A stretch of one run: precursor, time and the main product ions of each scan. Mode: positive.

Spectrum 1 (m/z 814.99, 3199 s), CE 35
437.96 100
439.96 49
531.98 20
437.95 18
617.06 14
533.97 14
438.96 14
455.97 11
619.06 8
218.98 8
720.97 7
440.96 6
457.97 6
343.94 5
531.97 4
218.98 4
219.98 3
345.94 3
532.98 3
438.96 3
718.97 3
533.96 3
455.96 2

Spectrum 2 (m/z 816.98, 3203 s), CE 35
439.96 100
437.96 53
441.96 33
533.97 18
440.96 16
438.96 14
619.06 12
457.97 11
531.98 9
437.95 7
219.98 7
455.97 7
617.07 7
533.97 6
441.95 5
720.97 5
218.98 4
223.46 4
609.34 4
345.13 4
442.96 4
307.58 4
626.60 4
728.13 3
440.95 3
547.94 3
223.46 3
440.35 3
376.37 3
438.97 3
690.32 3
256.89 3
219.98 3
742.49 3
459.97 3
289.56 3

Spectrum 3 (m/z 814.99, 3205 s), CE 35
437.96 100
439.96 63
437.95 18
531.98 18
438.96 16
533.97 13
440.96 10
455.97 10
457.97 9
619.06 7
218.98 7
617.07 7
532.98 6
343.94 5
219.98 4
718.97 4
501.23 4
245.12 4
413.74 4
531.97 4
438.96 4
482.76 4
755.15 4
611.14 4
715.21 4
218.98 4
223.38 3
236.47 3
601.93 3
671.44 3
717.76 3
533.97 3
660.69 3
801.14 3
437.99 3
779.63 3

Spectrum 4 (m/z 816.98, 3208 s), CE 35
439.96 100
437.96 55
441.95 28
533.97 26
531.98 15
457.97 14
619.06 13
440.96 10
437.95 9
455.97 8
438.96 8
219.98 8
535.97 7
617.07 7
441.95 6
722.97 5
720.97 5
533.96 5
457.96 4
534.98 3
218.98 3
459.97 3
219.98 3
345.94 3
343.94 3
621.06 3
531.97 2
440.95 2
619.05 2
218.98 2
532.98 2

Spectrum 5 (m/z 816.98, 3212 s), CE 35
439.96 100
437.96 61
533.97 25
441.95 23
457.97 14
619.06 14
531.98 12
440.96 11
438.96 10
437.95 10
219.98 9
617.06 7
720.97 7
455.97 7
535.97 6
533.96 6
441.95 5
722.97 4
218.98 4
345.94 4
534.98 3
621.06 3
459.97 3
457.96 3
440.95 3
531.97 3
219.98 3
345.94 2
266.99 2
343.94 2
218.98 2
620.07 2
532.98 2
619.05 2

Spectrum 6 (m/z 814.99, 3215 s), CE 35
437.96 100
439.96 49
531.98 20
437.95 17
438.96 14
617.06 12
533.97 11
455.97 11
439.95 9
218.98 7
619.06 7
457.97 7
440.96 6
343.94 5
720.97 4
218.98 4
531.97 4
532.98 3
219.98 3
438.96 3
533.96 3
345.94 3
718.97 2
617.05 2

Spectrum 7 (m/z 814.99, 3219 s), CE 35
437.96 100
439.96 55
531.98 19
437.95 17
455.97 13
617.07 13
533.97 11
438.96 10
440.96 8
218.98 8
619.06 8
343.94 5
457.97 5
720.97 5
218.98 4
219.98 4
531.97 4
532.98 3
455.96 3
438.96 3
718.97 2
227.99 2
265.92 2
536.76 2
462.03 2

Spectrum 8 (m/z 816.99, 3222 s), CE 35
439.96 100
437.96 62
533.97 30
441.96 26
457.97 16
619.06 15
531.98 14
440.96 12
437.95 12
438.96 10
720.97 9
535.97 9
219.98 8
455.97 8
617.07 8
722.97 6
218.98 5
533.96 5
345.94 4
457.96 4
219.98 3
532.98 3
343.94 3
459.97 3
621.06 3
440.95 3
721.97 3
534.98 3
266.99 3
619.05 3
218.98 2
535.96 2
438.96 2

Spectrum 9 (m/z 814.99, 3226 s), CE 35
437.96 100
439.96 54
437.95 16
531.98 13
617.07 11
438.96 10
439.95 9
619.06 8
455.97 8
218.98 8
533.97 6
264.78 5
685.11 5
561.29 5
583.01 5
714.23 5
580.99 5
715.81 5
357.20 4
218.98 4
330.11 4
219.98 4
617.71 4
690.05 4
798.39 4
537.89 4
583.92 4
662.36 4
233.48 4
549.13 4
419.73 4
283.19 4
798.33 4
647.27 4
215.05 4
311.01 4

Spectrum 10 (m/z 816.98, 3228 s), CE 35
439.96 100
437.96 53
533.97 25
441.95 24
619.06 14
531.98 13
457.97 11
437.95 10
440.96 9
438.96 9
219.98 7
535.97 7
720.97 7
617.06 7
455.97 7
722.97 6
533.96 5
441.95 5
621.06 5
218.98 4
345.94 4
534.98 3
619.05 3
219.98 3
440.95 3
620.07 3
459.97 3
618.07 2
343.94 2

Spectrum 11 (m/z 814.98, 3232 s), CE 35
437.96 100
439.96 67
531.98 26
437.95 18
533.97 16
617.06 16
438.96 14
455.97 13
440.96 9
218.98 8
619.06 8
720.97 7
457.97 6
531.97 5
343.94 5
219.98 4
218.98 4
532.98 4
455.96 3
617.05 3
718.97 3
533.96 3
345.94 3
681.84 3
438.96 2
737.88 2
456.97 2
534.98 2
738.39 2

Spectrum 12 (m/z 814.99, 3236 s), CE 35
437.96 100
439.96 60
531.98 25
437.95 18
438.96 16
455.97 15
533.97 14
439.95 14
617.07 12
619.06 10
457.97 8
440.96 7
218.98 7
720.97 6
343.94 5
531.97 5
219.98 4
438.96 4
532.98 3
618.07 3
718.97 3
455.96 3
345.94 3
533.97 3
617.05 2
440.95 2
265.99 2

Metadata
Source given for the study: Lotus japonicus
Mass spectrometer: LTQ-FT (Thermo Fisher Scientific)
This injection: organism: Lotus japonicus; tissue: leaf; ecotype: MG-20
Project: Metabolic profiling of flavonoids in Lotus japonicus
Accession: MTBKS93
